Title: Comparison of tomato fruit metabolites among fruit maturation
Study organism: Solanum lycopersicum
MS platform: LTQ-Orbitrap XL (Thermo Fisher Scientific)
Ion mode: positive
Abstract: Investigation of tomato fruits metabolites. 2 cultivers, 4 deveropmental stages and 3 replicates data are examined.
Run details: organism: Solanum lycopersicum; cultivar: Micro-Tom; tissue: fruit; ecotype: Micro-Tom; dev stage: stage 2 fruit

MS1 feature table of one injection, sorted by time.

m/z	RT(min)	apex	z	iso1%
189.704	25.49	7.6e4	-	-
578.169	25.49	7.1e4	3	160
575.189	25.49	7.0e4	-	-
561.758	25.49	6.6e4	-	-
1083.072	25.49	6.5e4	1	95
346.955	25.49	6.4e4	-	-
189.778	25.49	6.4e4	-	-
295.078	25.49	6.3e4	-	-
724.680	25.49	6.3e4	-	-
266.388	25.49	6.2e4	-	-
189.696	25.49	5.9e4	-	-
189.785	25.49	5.3e4	-	-
313.113	25.49	5.1e4	-	-
199.111	25.49	5.0e4	-	-
189.790	25.49	4.6e4	-	-
189.687	25.49	4.0e4	-	-
170.008	25.49	3.8e4	-	-
806.479	25.51	2.2e5	2	111
118.619	25.51	2.1e5	-	-
327.490	25.51	2.1e5	-	-
327.479	25.51	1.9e5	-	-
363.496	25.51	1.6e5	3	68
352.846	25.51	1.5e5	3	63
131.574	25.51	1.4e5	-	-
189.742	25.51	1.4e5	-	-
144.852	25.51	1.3e5	-	-
577.814	25.51	1.3e5	2	114
526.772	25.51	1.2e5	2	52
577.786	25.51	1.2e5	3	55
189.757	25.51	1.2e5	-	-
189.727	25.51	1.2e5	-	-
577.804	25.51	1.2e5	3	53
118.618	25.51	1.1e5	-	-
189.716	25.51	1.1e5	-	-
577.902	25.51	1.1e5	3	72
189.768	25.51	1.0e5	-	-
969.024	25.51	1.0e5	2	94
1084.579	25.51	1.0e5	-	-
189.771	25.51	9.6e4	-	-
577.976	25.51	9.3e4	3	136
